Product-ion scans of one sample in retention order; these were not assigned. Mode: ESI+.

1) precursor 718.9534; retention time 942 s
minor [up to 20%] at m/z 176.1683 / 264.2516 / 323.2599 / 409.2950 / 510.4907 / 528.4804 / 528.5229 / 530.5084 / 700.5396.
major [over 20%] at m/z 528.5016 / 529.5051.

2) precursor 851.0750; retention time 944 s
minor [up to 20%] at m/z 167.0564 / 271.7418 / 283.7545 / 297.0842 / 299.0634 / 357.0686 / 372.1024 / 372.1083 / 373.0826 / 373.1000 / 389.1140 / 429.0912 / 446.1214 / 447.1193 / 463.1331 / 504.1091 / 505.1071 / 519.1417 / 520.1418 / 521.1374 / 577.1297 / 578.1298 / 593.1616 / 815.1854 / 818.2167 / 819.2166.
major [over 20%] at m/z 355.0719 / 356.0713 / 371.1034 / 445.1226 / 503.1103 / 815.2184 / 816.2193 / 817.2170.

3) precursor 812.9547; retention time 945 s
minor [up to 20%] at m/z 176.9695 / 270.8556 / 299.0637 / 314.2789 / 331.2861 / 445.1225 / 465.2545 / 570.5207.
major [over 20%] at m/z 313.2755 / 539.2913 / 540.2950 / 551.5063 / 552.5096 / 569.5171.

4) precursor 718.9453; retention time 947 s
minor [up to 20%] at m/z 176.1683 / 264.2516 / 293.2493 / 335.2577 / 337.2734 / 357.3021 / 406.3010 / 425.1291 / 510.4908 / 528.4803 / 528.5228 / 530.4082 / 530.5084 / 700.5399 / 701.5432.
major [over 20%] at m/z 528.5016 / 529.5051.

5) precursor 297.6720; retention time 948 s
minor [up to 20%] at m/z 149.1745 / 151.1490 / 153.1283 / 164.1526 / 165.1648 / 176.9695 / 191.1805 / 205.1962 / 248.2468 / 266.2574.
major [over 20%] at m/z 149.1334 / 163.1491 / 177.1648 / 247.2435 / 265.2541.

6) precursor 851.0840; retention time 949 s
minor [up to 20%] at m/z 167.0565 / 223.0649 / 271.7418 / 283.7541 / 297.0841 / 298.3445 / 299.0635 / 299.3517 / 356.0765 / 357.0686 / 372.1024 / 372.1084 / 373.0827 / 373.1001 / 389.1140 / 390.1131 / 429.0912 / 446.1215 / 447.1190 / 463.1331 / 504.1101 / 505.1065 / 519.1416 / 577.1294 / 593.1606 / 818.2168 / 819.2134.
major [over 20%] at m/z 298.3485 / 355.0719 / 356.0713 / 371.1034 / 445.1225 / 503.1103 / 815.2184 / 816.2191 / 817.2169.

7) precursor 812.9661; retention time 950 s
minor [up to 20%] at m/z 176.9694 / 265.2543 / 270.8557 / 331.2863 / 355.0717 / 356.0717 / 373.1003 / 465.2545 / 570.5201.
major [over 20%] at m/z 313.2755 / 314.2789 / 539.2914 / 540.2951 / 551.5065 / 552.5095 / 569.5170.

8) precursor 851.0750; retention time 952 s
minor [up to 20%] at m/z 167.0564 / 297.0841 / 297.2806 / 299.0634 / 351.2527 / 355.2849 / 356.0764 / 357.0687 / 373.0826 / 373.1002 / 389.1140 / 395.2791 / 416.3396 / 429.0911 / 430.3553 / 446.1213 / 447.1191 / 463.1332 / 504.1100 / 505.1068 / 519.1417 / 577.1291 / 593.1613 / 718.5513 / 818.2169 / 819.2153.
major [over 20%] at m/z 338.3438 / 355.0720 / 356.0712 / 371.1034 / 372.1026 / 445.1226 / 503.1103 / 815.2185 / 816.2192 / 817.2168.

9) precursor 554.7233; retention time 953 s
minor [up to 20%] at m/z 223.0649 / 299.0634 / 355.0719 / 356.0713 / 357.0686 / 372.1084 / 373.1001 / 374.0992.
major [over 20%] at m/z 371.1033 / 372.1024.

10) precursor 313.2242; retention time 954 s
major [over 20%] at m/z 161.1334 / 163.1491 / 175.1492 / 176.9695 / 186.0518 / 193.1598 / 245.2278 / 263.2385 / 267.0007 / 281.2491 / 299.2599 / 311.2575.

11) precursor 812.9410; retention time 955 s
minor [up to 20%] at m/z 176.9695 / 270.8556 / 313.2755 / 314.2789 / 355.0719 / 372.1030 / 465.2539 / 540.2946 / 551.5064 / 552.5095 / 569.5171 / 570.5207.
major [over 20%] at m/z 371.1035 / 539.2913.

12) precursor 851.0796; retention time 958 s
minor [up to 20%] at m/z 167.0564 / 223.0650 / 297.0842 / 299.0634 / 333.2422 / 335.2577 / 356.0768 / 357.0685 / 372.1024 / 372.1084 / 373.0826 / 373.0999 / 389.1140 / 391.2867 / 399.3105 / 429.0912 / 430.0900 / 446.1212 / 447.1192 / 463.1331 / 504.1098 / 505.1066 / 519.1418 / 577.1293 / 578.1297 / 593.1608 / 818.2173 / 819.2149.
major [over 20%] at m/z 355.0719 / 356.0713 / 371.1034 / 445.1226 / 503.1103 / 815.2185 / 816.2192 / 817.2170.

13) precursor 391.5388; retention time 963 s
minor [up to 20%] at m/z 150.0276 / 168.0383 / 279.1608 / 325.2757.
major [over 20%] at m/z 149.0242 / 167.0349.

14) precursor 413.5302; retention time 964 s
minor [up to 20%] at m/z 168.0383 / 171.0063 / 176.0928 / 189.0170 / 207.1365 / 279.1608 / 302.1461 / 410.1984.
major [over 20%] at m/z 149.0242 / 167.0349 / 301.1428.

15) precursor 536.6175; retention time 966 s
minor [up to 20%] at m/z 281.0527 / 300.0632 / 301.0602 / 415.2755 / 503.1102 / 504.1100 / 505.1067 / 519.1415 / 520.1407 / 521.1381.
major [over 20%] at m/z 299.0634 / 413.2686.

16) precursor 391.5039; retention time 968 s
minor [up to 20%] at m/z 168.0383 / 176.9695 / 184.9867 / 230.8913 / 250.8647 / 269.2492 / 285.2441 / 289.8910.
major [over 20%] at m/z 149.0242 / 167.0349.

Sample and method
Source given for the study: environmental samples
Study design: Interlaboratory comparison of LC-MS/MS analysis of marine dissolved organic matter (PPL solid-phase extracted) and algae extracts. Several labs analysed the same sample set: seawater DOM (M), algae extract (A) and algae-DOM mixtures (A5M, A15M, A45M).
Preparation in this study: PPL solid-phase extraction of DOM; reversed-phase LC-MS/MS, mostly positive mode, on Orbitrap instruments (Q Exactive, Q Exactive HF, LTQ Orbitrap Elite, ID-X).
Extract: PPL solid-phase extraction
Material: algae extract 45% in marine DOM
Method: laboratory 23
Dataset: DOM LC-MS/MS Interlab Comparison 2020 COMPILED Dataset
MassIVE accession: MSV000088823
